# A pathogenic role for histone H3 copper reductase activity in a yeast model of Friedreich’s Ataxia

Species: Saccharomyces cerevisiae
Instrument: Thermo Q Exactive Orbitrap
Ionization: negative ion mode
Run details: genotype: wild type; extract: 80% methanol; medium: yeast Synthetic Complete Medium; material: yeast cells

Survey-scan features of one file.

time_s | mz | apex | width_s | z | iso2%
1359 | 74.9924 | 4.4e4 | 338 | - | -
1362 | 114.9502 | 4.5e4 | 276 | - | -
1362 | 148.9604 | 2.8e4 | 211 | - | -
1365 | 156.9417 | 1.3e5 | 258 | - | -
1365 | 140.9642 | 5.8e4 | 289 | - | -
1365 | 268.0705 | 4.9e4 | 197 | 1 | -
1365 | 166.0602 | 4.0e4 | 16 | - | -
1365 | 284.0479 | 2.4e4 | 211 | - | -
1365 | 262.9072 | 1.6e4 | 107 | - | -
1369 | 109.0393 | 1.6e5 | 87 | - | -
1369 | 83.0236 | 1.1e5 | 80 | - | -
1369 | 136.0502 | 9.4e4 | 87 | - | -
1369 | 122.0345 | 7.6e4 | 64 | - | -
1369 | 222.9141 | 6.6e4 | 221 | - | -
1369 | 148.0502 | 6.3e4 | 57 | - | -
1369 | 134.0346 | 4.9e4 | 87 | - | -
1369 | 107.0236 | 4.9e4 | 77 | - | -
1369 | 180.9568 | 4.7e4 | 248 | - | -
1369 | 124.0502 | 3.9e4 | 90 | - | -
1369 | 110.0345 | 3.8e4 | 87 | - | -
1369 | 108.0189 | 3.7e4 | 70 | - | -
1369 | 140.0451 | 3.6e4 | 80 | - | -
1369 | 305.9933 | 3.3e4 | 136 | - | -
1369 | 149.0454 | 3.3e4 | 73 | - | -
1369 | 139.0498 | 3.2e4 | 120 | - | -
1369 | 164.0453 | 3.1e4 | 50 | - | -
1369 | 152.0450 | 3.0e4 | 84 | - | -
1369 | 150.0658 | 2.9e4 | 63 | - | -
1369 | 120.0553 | 2.4e4 | 63 | - | -
1369 | 138.0294 | 2.4e4 | 90 | - | -
1369 | 246.9291 | 2.4e4 | 225 | - | -
1369 | 189.0768 | 2.2e4 | 23 | - | -
1369 | 130.0397 | 2.1e4 | 27 | - | -
1369 | 240.0215 | 2.1e4 | 170 | - | -
1369 | 234.8713 | 2.0e4 | 56 | - | -
1369 | 290.0164 | 2.0e4 | 123 | - | -
1369 | 118.0396 | 1.9e4 | 53 | - | -
1369 | 266.0376 | 1.9e4 | 117 | - | -
1369 | 126.0294 | 1.9e4 | 84 | - | -
1369 | 150.0294 | 1.8e4 | 87 | - | -
